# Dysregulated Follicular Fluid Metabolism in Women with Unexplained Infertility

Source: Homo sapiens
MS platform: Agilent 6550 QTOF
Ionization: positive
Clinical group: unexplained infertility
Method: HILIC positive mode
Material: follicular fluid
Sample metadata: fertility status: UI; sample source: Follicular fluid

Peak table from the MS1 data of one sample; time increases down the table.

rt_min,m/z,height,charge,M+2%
16.95,680.4736,4.1e3,-,-
16.95,365.2175,3.4e3,-,-
16.95,363.2028,2.9e3,-,-
16.95,474.9734,2.6e3,-,-
16.95,344.2101,2.1e3,-,-
16.95,377.2203,2.1e3,-,-
16.95,436.2529,2.1e3,-,-
16.95,495.2879,1.9e3,-,-
16.95,418.1591,1.8e3,-,-
16.95,546.7828,1.7e3,-,-
16.95,281.2921,1.7e3,-,-
16.95,493.2751,1.7e3,-,-
16.95,519.2900,1.7e3,-,-
16.95,644.7580,1.7e3,-,-
16.95,438.2672,1.6e3,-,-
16.95,477.2517,1.6e3,-,-
16.95,816.8368,1.5e3,-,-
16.95,505.2764,1.4e3,-,-
16.95,399.2051,1.3e3,-,-
16.95,294.1480,1.2e3,-,-
17.02,680.6601,7.4e3,1,-
17.02,404.8434,6.9e3,-,-
17.02,372.2397,4.5e3,-,-
17.02,282.2765,4.2e3,-,-
17.02,298.1754,4.0e3,-,-
17.02,375.2579,3.2e3,2,-
17.02,422.2382,2.8e3,-,-
17.02,311.1951,2.3e3,-,-
17.02,707.4839,2.3e3,-,-
17.02,786.5946,2.2e3,-,-
17.02,310.3077,2.0e3,-,-
17.02,272.1017,1.9e3,-,-
17.02,143.1524,1.9e3,-,-
17.02,320.8625,1.7e3,-,-
17.02,594.9311,1.6e3,-,-
17.02,459.1828,1.5e3,-,-
17.02,357.1632,1.4e3,-,-
17.08,284.8860,5.9e3,-,-
17.08,379.1975,5.7e3,-,-
17.08,277.1174,2.8e3,-,-
17.08,448.2556,2.7e3,-,-
17.08,416.1435,2.5e3,-,-
17.08,423.1663,2.3e3,-,-
17.08,774.5952,2.0e3,-,-
17.08,367.2002,2.0e3,-,-
17.08,253.1623,2.0e3,-,-
17.08,603.5177,1.8e3,-,-
17.08,265.0007,1.7e3,-,-
17.08,800.6097,1.5e3,-,-
17.08,185.1359,1.4e3,-,-
17.16,814.6255,5.0e3,1,-
17.16,347.1221,5.0e3,-,-
17.16,388.1455,4.0e3,-,-
17.16,435.2233,3.9e3,-,-
17.16,277.0896,3.1e3,-,-
17.16,180.9017,2.9e3,-,-
17.16,342.8439,2.9e3,-,-
17.16,633.5001,2.5e3,-,-
17.16,377.1329,2.4e3,-,-
17.16,306.8678,2.4e3,-,-
17.16,426.8252,2.3e3,-,-
17.16,402.1634,2.2e3,-,-
17.16,392.1998,2.1e3,-,-
17.16,596.5952,2.1e3,-,-
17.16,376.1480,1.9e3,-,-
17.16,533.2709,1.4e3,-,-
17.22,288.8573,4.6e3,-,-
17.22,263.0728,3.5e3,-,-
17.22,272.9664,3.4e3,-,-
17.22,661.5313,2.8e3,-,-
17.22,222.8863,2.8e3,-,-
17.22,346.1749,2.6e3,-,-
17.22,364.8256,2.3e3,-,-
17.22,422.7838,2.3e3,-,-
17.22,264.1041,2.0e3,-,-
17.22,318.0966,2.0e3,-,-
17.22,474.2324,1.5e3,-,-
17.22,331.1279,1.4e3,-,-
17.22,482.7393,1.4e3,-,-
17.29,271.2140,8.0e3,-,-
17.29,311.1601,6.8e3,-,-
17.29,224.1289,5.8e3,-,-
17.29,219.1801,4.3e3,-,-
17.29,243.1821,3.4e3,-,-
17.29,126.1262,3.4e3,-,-
17.29,285.2298,3.1e3,-,-
17.29,419.2275,3.0e3,-,-
17.29,403.1965,2.7e3,-,-
17.29,689.5622,2.5e3,-,-
17.29,291.0848,1.9e3,-,-
17.29,269.1156,1.8e3,-,-
17.29,245.1988,1.7e3,-,-
17.29,142.0950,1.5e3,-,-
17.35,160.1101,7.8e3,-,-
17.35,186.9097,5.6e3,-,-
17.35,332.1595,5.1e3,-,-
17.35,476.2492,4.9e3,-,-
17.35,134.0941,2.9e3,-,-
17.35,254.1400,2.8e3,-,-
17.35,185.1992,2.7e3,-,-
